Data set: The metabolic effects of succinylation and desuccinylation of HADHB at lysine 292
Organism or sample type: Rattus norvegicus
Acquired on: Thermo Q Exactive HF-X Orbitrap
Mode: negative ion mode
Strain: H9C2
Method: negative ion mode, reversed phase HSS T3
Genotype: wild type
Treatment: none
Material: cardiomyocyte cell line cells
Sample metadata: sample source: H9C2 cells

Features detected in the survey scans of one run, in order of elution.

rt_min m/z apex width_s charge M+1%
7.57 361.2420 2.3e6 22 - -
7.57 400.9920 5.8e5 11 - -
7.58 291.2330 3.1e6 4 1 25
7.58 106.0452 9.8e5 8 - -
7.58 454.9785 7.4e5 20 - -
7.58 384.2581 7.2e5 5 - -
7.58 407.3538 6.5e5 4 - -
7.58 120.0192 6.4e5 4 - -
7.60 439.3039 1.6e6 3 - -
7.60 415.2610 1.2e6 4 - -
7.60 325.2382 8.5e5 5 - -
7.60 417.2604 5.2e5 8 - -
7.61 363.2218 1.7e6 13 - -
7.61 406.2748 6.9e5 3 - -
7.61 456.9758 5.5e5 12 - -
7.62 609.5106 1.4e6 5 1 57
7.62 397.2245 1.0e6 7 - -
7.62 452.9838 8.6e5 21 - -
7.63 295.2277 3.8e6 5 1 24
7.63 766.5333 1.6e6 5 - -
7.63 285.2427 1.4e6 9 1 24
7.63 392.1934 9.1e5 13 - -
7.63 797.5254 7.0e5 13 1 46
7.63 767.5462 5.4e5 23 - -
7.65 571.4931 4.0e6 4 1 38
7.65 559.4908 2.3e6 4 1 38
7.65 213.0888 2.1e6 8 - -
7.65 225.0886 1.5e6 8 - -
7.65 557.4775 1.3e6 4 - -
7.65 724.5290 1.1e6 8 - -
7.65 210.0774 1.0e6 8 - -
7.65 476.3045 9.6e5 14 - -
7.65 173.0458 8.2e5 8 - -
7.65 790.5359 6.9e5 15 - -
7.65 201.0885 5.8e5 9 - -
7.65 777.5620 5.8e5 7 - -
7.65 89.0135 5.8e5 11 - -
7.65 583.4922 5.6e5 8 - -
7.65 223.0728 5.6e5 5 - -
7.65 187.0728 5.0e5 6 - -
